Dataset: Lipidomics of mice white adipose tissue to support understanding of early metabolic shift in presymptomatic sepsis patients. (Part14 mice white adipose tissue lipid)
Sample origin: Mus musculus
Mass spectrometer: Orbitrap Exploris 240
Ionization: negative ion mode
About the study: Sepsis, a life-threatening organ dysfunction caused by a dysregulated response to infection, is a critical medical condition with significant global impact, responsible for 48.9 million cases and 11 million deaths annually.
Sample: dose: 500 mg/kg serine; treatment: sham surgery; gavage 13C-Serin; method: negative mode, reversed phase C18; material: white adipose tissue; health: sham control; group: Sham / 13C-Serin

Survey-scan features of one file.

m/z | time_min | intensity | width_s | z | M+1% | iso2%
881.036 | 4.92 | 3.1e5 | 5 | - | - | -
984.050 | 4.92 | 2.5e5 | 5 | 1 | 72 | -
873.070 | 4.92 | 2.3e5 | 3 | 1 | 74 | -
872.065 | 4.92 | 2.3e5 | 6 | - | - | -
905.978 | 4.93 | 2.1e6 | 5 | 1 | 59 | 65
857.131 | 4.93 | 1.5e6 | 6 | 1 | 69 | 64
806.134 | 4.93 | 1.1e6 | 5 | 1 | 71 | 70
849.110 | 4.93 | 7.2e5 | 4 | 1 | 58 | 85
974.020 | 4.93 | 5.4e5 | 5 | 1 | 71 | 82
869.008 | 4.93 | 5.0e5 | 7 | - | - | -
870.008 | 4.93 | 4.8e5 | 7 | - | - | -
879.038 | 4.93 | 4.5e5 | 6 | - | - | -
912.016 | 4.93 | 4.0e5 | 6 | 1 | 61 | -
919.165 | 4.93 | 3.2e5 | 6 | 1 | 80 | 75
965.990 | 4.93 | 3.1e5 | 6 | - | - | -
967.986 | 4.93 | 2.3e5 | 4 | - | - | -
877.113 | 4.95 | 1.0e6 | 5 | - | - | -
799.139 | 4.95 | 4.8e5 | 7 | 1 | 61 | 54
941.088 | 4.95 | 4.1e5 | 6 | 1 | 82 | -
818.066 | 4.96 | 5.5e5 | 7 | 1 | 65 | 77
699.185 | 4.96 | 4.7e5 | 5 | 1 | 54 | 46
809.037 | 4.96 | 3.1e5 | 7 | - | - | -
931.062 | 4.96 | 2.4e5 | 6 | - | - | -
655.064 | 4.96 | 2.2e5 | 4 | - | - | -
828.094 | 4.97 | 2.5e5 | 8 | 1 | 75 | 78
910.023 | 4.98 | 2.8e5 | 6 | 1 | 52 | -
990.026 | 4.98 | 2.5e5 | 4 | 1 | 60 | -
920.032 | 5.00 | 6.0e5 | 6 | - | - | -
793.170 | 5.00 | 2.7e5 | 5 | - | - | -
794.172 | 5.01 | 2.6e5 | 5 | - | - | -
750.049 | 5.01 | 2.4e5 | 5 | 1 | 42 | 38
848.058 | 5.03 | 7.2e5 | 6 | 1 | 75 | 93
858.086 | 5.03 | 5.1e5 | 9 | 1 | 77 | 58
829.134 | 5.03 | 2.7e5 | 9 | - | - | -
852.045 | 5.03 | 2.2e5 | 22 | 1 | 42 | 18
205.840 | 5.04 | 3.7e5 | 18 | - | - | -
830.134 | 5.04 | 2.3e5 | 9 | 1 | 67 | 36
893.154 | 5.08 | 5.4e5 | 7 | 1 | 79 | 75
219.845 | 5.09 | 5.6e5 | 18 | - | - | -
929.968 | 5.10 | 5.9e5 | 5 | 1 | 56 | 53
927.971 | 5.10 | 4.3e5 | 5 | 1 | 76 | -
917.098 | 5.10 | 3.6e5 | 5 | 1 | 61 | 67
727.109 | 5.10 | 3.5e5 | 13 | - | - | -
937.999 | 5.10 | 3.2e5 | 5 | 1 | 83 | 100
841.080 | 5.10 | 3.0e5 | 5 | 1 | 50 | 37
922.079 | 5.10 | 2.8e5 | 7 | 1 | 64 | -
839.082 | 5.10 | 2.5e5 | 5 | 1 | 73 | -
953.121 | 5.11 | 1.5e6 | 5 | 1 | 82 | 79
803.105 | 5.11 | 1.4e6 | 5 | 1 | 74 | 63
849.111 | 5.11 | 8.5e5 | 5 | 1 | 72 | 60
817.157 | 5.11 | 6.7e5 | 6 | - | - | -
818.158 | 5.11 | 5.9e5 | 5 | 1 | 71 | 40
1090.014 | 5.11 | 2.2e5 | 6 | 1 | 64 | 48
999.130 | 5.12 | 6.6e5 | 5 | 1 | 91 | 84
221.025 | 5.12 | 2.1e5 | 18 | - | - | -
745.115 | 5.13 | 6.4e5 | 7 | 1 | 72 | 71
775.066 | 5.13 | 3.7e5 | 5 | 1 | 59 | -
767.172 | 5.13 | 3.2e5 | 5 | 1 | 60 | -
716.174 | 5.13 | 2.8e5 | 5 | 1 | 48 | 56
1069.109 | 5.13 | 2.3e5 | 7 | 1 | 68 | -
788.073 | 5.14 | 1.7e6 | 5 | 1 | 62 | 73
667.135 | 5.14 | 1.2e6 | 7 | 1 | 54 | 45
769.146 | 5.14 | 9.7e5 | 5 | 1 | 67 | 42
778.044 | 5.14 | 9.4e5 | 5 | 1 | 62 | 95
653.180 | 5.14 | 8.4e5 | 5 | 1 | 65 | 39
798.102 | 5.14 | 7.2e5 | 6 | 1 | 73 | 46
689.156 | 5.14 | 5.2e5 | 5 | 1 | 54 | 77
792.072 | 5.14 | 5.0e5 | 6 | 1 | 41 | 31
210.950 | 5.14 | 4.2e5 | 21 | - | - | -
655.065 | 5.14 | 3.0e5 | 7 | 1 | 59 | 47
507.121 | 5.14 | 3.0e5 | 7 | 1 | 47 | -
609.135 | 5.14 | 2.2e5 | 4 | - | - | -
579.070 | 5.14 | 2.2e5 | 6 | 1 | 61 | -
728.108 | 5.15 | 1.6e6 | 7 | 1 | 73 | 70
738.135 | 5.15 | 1.4e6 | 6 | 1 | 59 | -
693.997 | 5.15 | 8.8e5 | 8 | 1 | 52 | -
461.116 | 5.15 | 7.9e5 | 7 | 1 | 38 | 26
926.047 | 5.15 | 7.0e5 | 6 | 1 | 55 | -
579.161 | 5.15 | 5.6e5 | 5 | 1 | 56 | 27
782.041 | 5.15 | 4.5e5 | 6 | 1 | 49 | 35
221.842 | 5.15 | 3.6e5 | 18 | - | - | -
709.181 | 5.15 | 3.2e5 | 7 | 1 | 50 | 44
371.066 | 5.15 | 3.0e5 | 14 | - | - | -
624.168 | 5.15 | 2.9e5 | 5 | 1 | 49 | -
713.060 | 5.15 | 2.9e5 | 7 | - | - | -
754.008 | 5.15 | 2.8e5 | 7 | 1 | 59 | 105
698.993 | 5.15 | 2.7e5 | 7 | - | - | -
695.994 | 5.16 | 1.1e6 | 8 | 1 | 51 | 52
764.036 | 5.16 | 7.8e5 | 7 | 1 | 52 | 72
774.066 | 5.16 | 5.8e5 | 6 | - | - | -
623.168 | 5.16 | 4.1e5 | 5 | - | - | -
859.132 | 5.16 | 3.8e5 | 5 | 1 | 59 | -
720.079 | 5.16 | 3.0e5 | 8 | 1 | 61 | -
339.199 | 5.16 | 2.8e5 | 10 | 1 | 21 | -
696.091 | 5.16 | 2.6e5 | 6 | 1 | 63 | 47
916.007 | 5.17 | 1.1e6 | 5 | 1 | 57 | 45
914.009 | 5.17 | 8.5e5 | 6 | 1 | 77 | -
793.136 | 5.17 | 8.4e5 | 4 | 1 | 36 | -
662.083 | 5.17 | 6.1e5 | 5 | 1 | 60 | 49
924.043 | 5.17 | 5.9e5 | 5 | 1 | 83 | -
907.115 | 5.17 | 4.7e5 | 5 | - | - | -
818.066 | 5.17 | 4.1e5 | 10 | 1 | 76 | -
810.034 | 5.17 | 3.6e5 | 8 | - | - | -
702.030 | 5.17 | 3.3e5 | 8 | - | - | -
718.047 | 5.18 | 1.3e6 | 7 | 1 | 38 | -
740.134 | 5.18 | 5.6e5 | 6 | 1 | 35 | 13
712.059 | 5.18 | 5.6e5 | 7 | - | - | -
996.095 | 5.18 | 5.0e5 | 5 | 1 | 79 | 98
249.978 | 5.18 | 4.6e5 | 77 | - | - | -
934.082 | 5.18 | 4.4e5 | 6 | 1 | 91 | 69
722.087 | 5.18 | 4.1e5 | 6 | 1 | 51 | -
235.926 | 5.18 | 4.1e5 | 76 | - | - | -
903.980 | 5.18 | 3.9e5 | 5 | 1 | 72 | -
215.868 | 5.18 | 3.3e5 | 18 | - | - | -
686.060 | 5.18 | 2.8e5 | 7 | 1 | 67 | 65
741.075 | 5.18 | 2.8e5 | 5 | 1 | 59 | -
977.170 | 5.18 | 2.7e5 | 6 | 1 | 80 | 73
225.897 | 5.18 | 2.3e5 | 17 | - | - | -
207.837 | 5.20 | 4.1e5 | 19 | - | - | -
256.955 | 5.20 | 3.4e5 | 67 | - | - | -
838.011 | 5.24 | 1.1e6 | 4 | 1 | 61 | 97
755.114 | 5.24 | 6.6e5 | 4 | 1 | 66 | 43
842.005 | 5.24 | 6.3e5 | 3 | 1 | 49 | 20
774.038 | 5.24 | 5.1e5 | 3 | 1 | 56 | 84
829.980 | 5.24 | 5.0e5 | 4 | 1 | 60 | 66
829.115 | 5.24 | 5.0e5 | 4 | 1 | 56 | -
827.982 | 5.24 | 3.9e5 | 3 | 1 | 67 | -
848.040 | 5.24 | 3.9e5 | 4 | - | - | -
850.037 | 5.25 | 4.3e5 | 8 | - | - | -
595.100 | 5.25 | 2.6e5 | 5 | - | - | -
785.068 | 5.25 | 2.3e5 | 3 | 1 | 52 | -
891.008 | 5.27 | 1.1e6 | 7 | 1 | 55 | 92
864.104 | 5.27 | 4.9e5 | 6 | - | - | -
814.135 | 5.27 | 3.7e5 | 6 | - | - | -
831.112 | 5.28 | 9.2e5 | 8 | 1 | 63 | -
828.152 | 5.28 | 3.3e5 | 6 | - | - | -
897.017 | 5.28 | 2.5e5 | 8 | - | - | -
869.060 | 5.28 | 2.4e5 | 6 | - | - | -
835.109 | 5.28 | 2.1e5 | 6 | - | - | -
653.087 | 5.29 | 1.5e6 | 5 | 1 | 64 | 49
811.128 | 5.29 | 1.5e6 | 6 | 1 | 61 | 48
833.034 | 5.29 | 1.3e6 | 6 | 1 | 67 | 81
815.141 | 5.29 | 1.1e6 | 6 | 1 | 71 | 47
876.038 | 5.29 | 1.1e6 | 7 | 1 | 63 | -
745.066 | 5.29 | 5.3e5 | 5 | - | - | -
901.038 | 5.29 | 4.9e5 | 7 | 1 | 70 | 50
849.112 | 5.29 | 4.1e5 | 5 | 1 | 65 | 56
946.018 | 5.29 | 3.9e5 | 6 | 1 | 51 | 77
939.041 | 5.29 | 3.5e5 | 5 | 1 | 65 | -
201.071 | 5.29 | 3.2e5 | 6 | - | - | -
957.049 | 5.29 | 2.7e5 | 6 | 1 | 77 | -
956.050 | 5.29 | 2.3e5 | 6 | - | - | -
203.087 | 5.30 | 1.3e6 | 5 | - | - | -
802.121 | 5.30 | 6.7e5 | 6 | 1 | 78 | 68
905.977 | 5.30 | 5.3e5 | 6 | 1 | 65 | 63
928.013 | 5.30 | 4.0e5 | 6 | 1 | 71 | 95
905.053 | 5.30 | 3.0e5 | 6 | - | - | -
227.494 | 5.30 | 2.9e5 | 6 | - | - | -
807.086 | 5.30 | 2.2e5 | 6 | - | - | -
1015.086 | 5.30 | 2.2e5 | 3 | - | - | -
866.007 | 5.31 | 8.9e5 | 7 | 1 | 77 | -
203.074 | 5.31 | 4.8e5 | 6 | - | - | -
938.041 | 5.31 | 3.0e5 | 6 | - | - | -
828.096 | 5.31 | 2.6e5 | 6 | - | - | -
771.516 | 5.33 | 3.9e5 | 5 | - | - | -
242.943 | 5.34 | 5.1e5 | 91 | - | - | -
808.037 | 5.36 | 4.0e5 | 17 | - | - | -
926.054 | 5.37 | 6.5e5 | 6 | 1 | 62 | 31
934.081 | 5.37 | 5.1e5 | 5 | 1 | 67 | 57
811.036 | 5.37 | 2.5e5 | 13 | - | - | -
924.057 | 5.38 | 5.9e5 | 7 | 1 | 75 | -
949.161 | 5.38 | 2.7e5 | 5 | 1 | 70 | 55
729.178 | 5.39 | 1.1e6 | 12 | 1 | 62 | 46
655.067 | 5.40 | 4.7e5 | 4 | 1 | 51 | 38
846.155 | 5.40 | 3.6e5 | 8 | - | - | -
848.151 | 5.40 | 3.1e5 | 7 | - | - | -
812.041 | 5.41 | 1.9e6 | 8 | 1 | 70 | -
1020.018 | 5.41 | 1.7e6 | 7 | 1 | 67 | 56
1030.047 | 5.41 | 1.5e6 | 8 | 1 | 69 | 48
1007.148 | 5.41 | 1.4e6 | 7 | 1 | 85 | 95
1028.049 | 5.41 | 1.4e6 | 7 | 1 | 89 | -
1018.020 | 5.41 | 1.2e6 | 7 | 1 | 89 | -
875.149 | 5.41 | 9.1e5 | 7 | 1 | 87 | 66
1438.302 | 5.41 | 8.4e5 | 5 | 1 | 118 | -
939.160 | 5.41 | 6.5e5 | 5 | 1 | 75 | 79
741.213 | 5.41 | 5.7e5 | 5 | 1 | 63 | -
818.030 | 5.41 | 3.9e5 | 7 | - | - | -
1428.273 | 5.41 | 2.7e5 | 7 | 1 | 122 | -
224.028 | 5.41 | 2.5e5 | 6 | - | - | -
1419.378 | 5.41 | 2.3e5 | 5 | 1 | 133 | -
842.128 | 5.42 | 1.9e6 | 6 | 1 | 69 | 50
929.132 | 5.42 | 1.4e6 | 6 | 1 | 91 | 110
956.151 | 5.42 | 1.4e6 | 6 | 1 | 92 | 82
297.047 | 5.42 | 1.3e6 | 5 | - | - | -
785.180 | 5.42 | 5.7e5 | 7 | 1 | 58 | 56
371.066 | 5.42 | 4.9e5 | 5 | 1 | 33 | 18
298.047 | 5.42 | 3.1e5 | 5 | - | - | -
827.226 | 5.42 | 2.3e5 | 7 | 1 | 65 | 45
849.112 | 5.43 | 4.7e5 | 6 | 1 | 84 | 77
1448.331 | 5.43 | 4.2e5 | 5 | 1 | 123 | -
856.180 | 5.43 | 3.1e5 | 5 | - | - | -
847.155 | 5.43 | 3.1e5 | 7 | - | - | -
793.170 | 5.43 | 2.9e5 | 4 | 1 | 67 | 82
857.182 | 5.43 | 2.9e5 | 7 | 1 | 69 | 31
872.053 | 5.43 | 2.4e5 | 7 | 1 | 73 | 104
835.097 | 5.45 | 1.9e6 | 7 | 1 | 50 | 19
882.052 | 5.45 | 5.6e5 | 6 | 1 | 77 | -
1038.078 | 5.45 | 5.0e5 | 7 | 1 | 82 | -
1431.272 | 5.45 | 4.6e5 | 6 | 1 | 78 | -
830.103 | 5.45 | 3.5e5 | 8 | - | - | -
845.076 | 5.45 | 2.5e5 | 8 | - | - | -
847.076 | 5.46 | 2.3e5 | 8 | - | - | -
820.071 | 5.47 | 4.2e5 | 12 | 1 | 64 | -
810.036 | 5.51 | 3.8e5 | 17 | - | - | -
819.068 | 5.51 | 2.2e5 | 8 | - | - | -
893.085 | 5.53 | 8.9e5 | 10 | - | - | -
876.037 | 5.53 | 8.0e5 | 6 | 1 | 64 | -
902.113 | 5.53 | 6.5e5 | 8 | 1 | 80 | 73
891.008 | 5.53 | 6.4e5 | 6 | 1 | 69 | 96
896.083 | 5.53 | 4.7e5 | 11 | - | - | -
901.038 | 5.53 | 4.0e5 | 7 | 1 | 80 | 60
946.017 | 5.53 | 3.0e5 | 7 | 1 | 66 | -
905.979 | 5.53 | 2.9e5 | 6 | 1 | 67 | 67
832.513 | 5.53 | 2.8e5 | 7 | 1 | 41 | -
806.136 | 5.54 | 2.4e6 | 6 | 1 | 73 | 58
789.144 | 5.54 | 1.6e6 | 5 | 1 | 77 | 55
953.122 | 5.54 | 7.6e5 | 7 | 1 | 76 | 59
866.008 | 5.54 | 6.1e5 | 6 | 1 | 78 | -
816.140 | 5.54 | 4.9e5 | 5 | 1 | 69 | 35
1488.287 | 5.54 | 4.6e5 | 5 | 1 | 88 | 82
671.099 | 5.54 | 4.4e5 | 6 | 1 | 64 | -
811.127 | 5.54 | 4.0e5 | 6 | 1 | 74 | 50
1487.285 | 5.54 | 2.8e5 | 3 | - | - | -
938.043 | 5.54 | 2.7e5 | 6 | 1 | 65 | 75
653.088 | 5.54 | 2.7e5 | 5 | - | - | -
833.035 | 5.55 | 6.1e5 | 5 | 1 | 81 | 75
815.140 | 5.55 | 5.3e5 | 5 | - | - | -
928.013 | 5.55 | 3.8e5 | 5 | 1 | 74 | 87
219.845 | 5.62 | 5.4e5 | 31 | - | - | -
205.840 | 5.62 | 4.2e5 | 28 | - | - | -
207.837 | 5.62 | 3.9e5 | 22 | - | - | -
206.973 | 5.63 | 1.4e6 | 45 | - | - | -
221.842 | 5.63 | 3.6e5 | 32 | - | - | -
215.868 | 5.63 | 3.2e5 | 29 | - | - | -
221.025 | 5.64 | 2.4e5 | 34 | - | - | -
849.111 | 5.65 | 4.8e5 | 6 | 1 | 73 | 64
983.051 | 5.65 | 2.5e5 | 6 | - | - | -
985.049 | 5.65 | 2.3e5 | 6 | - | - | -
1009.126 | 5.66 | 2.1e6 | 7 | 1 | 79 | 70
1038.078 | 5.66 | 1.4e6 | 6 | 1 | 94 | 77
956.154 | 5.66 | 9.6e5 | 7 | 1 | 83 | 76
929.132 | 5.66 | 8.6e5 | 9 | 1 | 76 | -
1055.995 | 5.66 | 2.9e5 | 7 | 1 | 70 | 80
1055.128 | 5.66 | 2.4e5 | 6 | 1 | 70 | 64
1018.020 | 5.67 | 2.3e6 | 7 | 1 | 84 | -
1007.148 | 5.67 | 1.0e6 | 9 | 1 | 87 | -
932.130 | 5.67 | 5.2e5 | 10 | - | - | -
1066.024 | 5.67 | 3.9e5 | 6 | 1 | 69 | 60
1064.026 | 5.67 | 2.9e5 | 6 | 1 | 90 | -
882.060 | 5.73 | 7.1e5 | 12 | 1 | 75 | -
779.115 | 5.73 | 5.5e5 | 6 | 1 | 78 | 98
848.040 | 5.74 | 2.2e6 | 6 | 1 | 66 | 85
789.144 | 5.74 | 1.2e6 | 5 | 1 | 76 | 59
884.053 | 5.74 | 8.8e5 | 27 | - | - | -
871.999 | 5.74 | 6.7e5 | 5 | - | - | -
829.980 | 5.75 | 1.3e6 | 6 | 1 | 57 | 60
827.982 | 5.75 | 9.9e5 | 6 | 1 | 76 | -
857.131 | 5.75 | 8.2e5 | 6 | 1 | 68 | -
937.999 | 5.75 | 6.5e5 | 5 | 1 | 86 | 100
858.068 | 5.75 | 6.3e5 | 6 | 1 | 47 | 44
929.967 | 5.75 | 5.9e5 | 5 | 1 | 57 | 41
862.098 | 5.75 | 4.0e5 | 6 | 1 | 56 | 69
801.120 | 5.75 | 3.5e5 | 6 | - | - | -
920.077 | 5.75 | 3.2e5 | 5 | 1 | 80 | 80
977.998 | 5.75 | 2.8e5 | 6 | 1 | 76 | -
898.026 | 5.75 | 2.4e5 | 5 | 1 | 61 | 75
863.162 | 5.76 | 1.9e6 | 5 | 1 | 74 | 64
817.158 | 5.76 | 1.1e6 | 5 | 1 | 81 | 61
952.051 | 5.76 | 7.9e5 | 6 | 1 | 79 | 97
944.020 | 5.76 | 7.5e5 | 6 | 1 | 80 | 60
746.121 | 5.76 | 6.7e5 | 4 | - | - | -
942.025 | 5.76 | 6.2e5 | 5 | 1 | 75 | -
727.107 | 5.76 | 4.7e5 | 5 | 1 | 70 | 60
655.067 | 5.76 | 4.4e5 | 5 | 1 | 61 | 45
990.026 | 5.76 | 4.3e5 | 5 | 1 | 58 | 56
927.969 | 5.76 | 4.2e5 | 5 | 1 | 71 | -
853.134 | 5.76 | 3.8e5 | 5 | 1 | 73 | 91
979.997 | 5.76 | 3.8e5 | 5 | 1 | 62 | 74
748.114 | 5.76 | 3.7e5 | 4 | 1 | 36 | -
948.024 | 5.76 | 3.6e5 | 6 | 1 | 56 | 44
979.130 | 5.76 | 3.5e5 | 7 | 1 | 79 | 89
919.075 | 5.76 | 3.3e5 | 6 | - | - | -
880.152 | 5.76 | 3.0e5 | 5 | 1 | 73 | 54
988.028 | 5.77 | 3.8e5 | 6 | 1 | 76 | -
962.080 | 5.77 | 3.2e5 | 6 | 1 | 81 | -
964.078 | 5.82 | 3.0e5 | 9 | 1 | 81 | -
1051.054 | 5.82 | 2.4e5 | 5 | 1 | 76 | 74
1038.078 | 5.83 | 2.3e6 | 6 | 1 | 83 | 77
1055.996 | 5.83 | 3.5e5 | 7 | 1 | 79 | 68
1066.025 | 5.83 | 3.3e5 | 6 | 1 | 66 | 60
983.051 | 5.83 | 3.3e5 | 7 | 1 | 87 | 92
821.113 | 5.83 | 3.2e5 | 5 | 1 | 81 | 59
1026.060 | 5.83 | 3.1e5 | 6 | 1 | 92 | -
1064.026 | 5.83 | 2.4e5 | 7 | 1 | 86 | -
952.140 | 5.83 | 2.4e5 | 10 | - | - | -
1053.132 | 5.83 | 2.2e5 | 6 | - | - | -
929.132 | 5.84 | 1.8e6 | 7 | 1 | 75 | 98
956.151 | 5.84 | 1.6e6 | 7 | 1 | 90 | 76
849.111 | 5.84 | 9.1e5 | 6 | 1 | 80 | 77
877.146 | 5.84 | 4.3e5 | 7 | 1 | 57 | 29
965.156 | 5.84 | 4.0e5 | 6 | 1 | 77 | 74
1055.128 | 5.84 | 2.3e5 | 6 | 1 | 68 | -
1007.148 | 5.85 | 2.2e6 | 7 | 1 | 85 | -
1043.017 | 5.85 | 2.6e5 | 7 | - | - | -
1016.024 | 5.85 | 2.5e5 | 7 | - | - | -
776.048 | 5.86 | 2.5e5 | 5 | 1 | 53 | -
741.154 | 5.86 | 2.4e5 | 7 | 1 | 60 | -
788.073 | 5.87 | 2.1e6 | 6 | 1 | 59 | 72
782.040 | 5.87 | 1.4e6 | 6 | 1 | 43 | 22
770.013 | 5.87 | 1.3e6 | 6 | 1 | 60 | 61
768.016 | 5.87 | 1.0e6 | 6 | 1 | 64 | -
798.101 | 5.87 | 6.5e5 | 6 | 1 | 59 | 51
1350.248 | 5.87 | 2.3e5 | 5 | 1 | 107 | -
893.086 | 5.89 | 5.6e5 | 9 | - | - | -
894.084 | 5.90 | 7.9e5 | 10 | 1 | 60 | 38
902.112 | 5.90 | 3.8e5 | 9 | - | - | -
927.969 | 5.90 | 2.2e5 | 3 | 1 | 88 | 104
937.997 | 5.91 | 2.5e5 | 3 | 1 | 74 | -
939.160 | 5.92 | 1.4e6 | 7 | - | - | -
940.161 | 5.94 | 1.4e6 | 7 | 1 | 79 | 49
903.114 | 5.94 | 3.8e5 | 9 | - | - | -
802.122 | 5.96 | 5.3e5 | 7 | - | - | -
811.128 | 5.96 | 4.2e5 | 5 | 1 | 51 | 52
914.009 | 5.96 | 3.3e5 | 7 | 1 | 74 | 88
895.011 | 5.96 | 3.2e5 | 6 | 1 | 52 | 55
834.036 | 5.96 | 3.0e5 | 5 | - | - | -
938.044 | 5.96 | 2.2e5 | 5 | - | - | -
1487.286 | 5.97 | 1.2e6 | 4 | 1 | 147 | -
866.008 | 5.97 | 7.8e5 | 7 | 1 | 61 | -
671.099 | 5.97 | 6.4e5 | 6 | - | - | -
876.040 | 5.97 | 6.0e5 | 7 | 1 | 58 | -
815.140 | 5.97 | 5.1e5 | 7 | 1 | 75 | -
800.544 | 5.97 | 4.9e5 | 10 | 1 | 60 | 18
672.100 | 5.97 | 4.9e5 | 5 | 1 | 65 | 43
905.111 | 5.97 | 4.0e5 | 7 | 1 | 62 | 56
833.035 | 5.97 | 3.1e5 | 7 | - | - | -
653.088 | 5.97 | 2.9e5 | 5 | 1 | 64 | 48
905.978 | 5.98 | 8.7e5 | 7 | 1 | 58 | 55
891.009 | 5.98 | 6.0e5 | 7 | 1 | 81 | 105
903.980 | 5.98 | 6.0e5 | 6 | 1 | 59 | -
831.112 | 5.98 | 5.4e5 | 7 | 1 | 78 | 101
835.033 | 5.98 | 3.6e5 | 5 | 1 | 59 | 33
930.015 | 5.98 | 3.4e5 | 6 | 1 | 52 | 40
928.017 | 5.98 | 2.8e5 | 6 | 1 | 68 | -
826.062 | 5.98 | 2.8e5 | 7 | 1 | 69 | 51
894.009 | 5.99 | 3.8e5 | 7 | - | - | -
901.038 | 5.99 | 2.6e5 | 7 | 1 | 65 | 63
946.020 | 5.99 | 2.4e5 | 6 | 1 | 69 | -
822.070 | 6.00 | 2.3e5 | 5 | 1 | 77 | -
824.068 | 6.01 | 2.8e5 | 5 | 1 | 75 | -
1090.015 | 6.02 | 4.6e5 | 5 | 1 | 63 | 41
1079.984 | 6.02 | 4.2e5 | 6 | 1 | 58 | 46
1089.016 | 6.02 | 4.1e5 | 4 | - | - | -
1088.016 | 6.02 | 3.3e5 | 5 | - | - | -
957.119 | 6.02 | 2.7e5 | 5 | 1 | 39 | -
1069.097 | 6.02 | 2.3e5 | 7 | 1 | 86 | 69
1077.987 | 6.03 | 2.2e5 | 5 | 1 | 87 | -
864.070 | 6.05 | 2.4e6 | 3 | 1 | 66 | 80
846.011 | 6.05 | 1.6e6 | 3 | 1 | 59 | 58
844.014 | 6.05 | 1.2e6 | 3 | 1 | 56 | -
817.151 | 6.05 | 5.1e5 | 5 | 1 | 72 | 65
878.121 | 6.05 | 4.0e5 | 3 | - | - | -
852.048 | 6.05 | 2.9e5 | 3 | 1 | 51 | -
874.099 | 6.06 | 7.7e5 | 3 | 1 | 68 | 54
880.120 | 6.06 | 4.1e5 | 4 | 1 | 40 | -
828.561 | 6.06 | 3.8e5 | 6 | 1 | 41 | -
888.151 | 6.06 | 2.2e5 | 3 | - | - | -
980.134 | 6.08 | 4.8e5 | 3 | - | - | -
686.171 | 6.08 | 4.6e5 | 3 | - | - | -
786.508 | 6.08 | 2.8e5 | 4 | - | - | -
971.101 | 6.09 | 8.8e5 | 14 | - | - | -
773.205 | 6.09 | 7.4e5 | 5 | - | - | -
850.560 | 6.09 | 5.4e5 | 8 | - | - | -
567.088 | 6.09 | 5.4e5 | 6 | 1 | 43 | -
951.178 | 6.10 | 1.8e6 | 12 | - | - | -
683.172 | 6.10 | 1.7e6 | 5 | - | - | -
774.204 | 6.10 | 9.7e5 | 4 | 1 | 49 | 34
713.144 | 6.10 | 9.4e5 | 5 | - | - | -
639.127 | 6.10 | 7.6e5 | 5 | 1 | 61 | -
714.147 | 6.10 | 7.2e5 | 4 | 1 | 65 | -
1018.084 | 6.10 | 5.4e5 | 12 | - | - | -
685.171 | 6.11 | 9.2e5 | 4 | - | - | -
945.202 | 6.11 | 6.4e5 | 9 | - | - | -
1026.113 | 6.11 | 4.5e5 | 3 | - | - | -
993.052 | 6.12 | 7.8e5 | 10 | - | - | -
997.048 | 6.12 | 7.1e5 | 7 | - | - | -
851.561 | 6.12 | 3.9e5 | 8 | - | - | -
299.044 | 6.13 | 1.3e6 | 7 | - | - | -
203.074 | 6.13 | 1.2e6 | 6 | - | - | -
992.048 | 6.13 | 7.7e5 | 10 | - | - | -
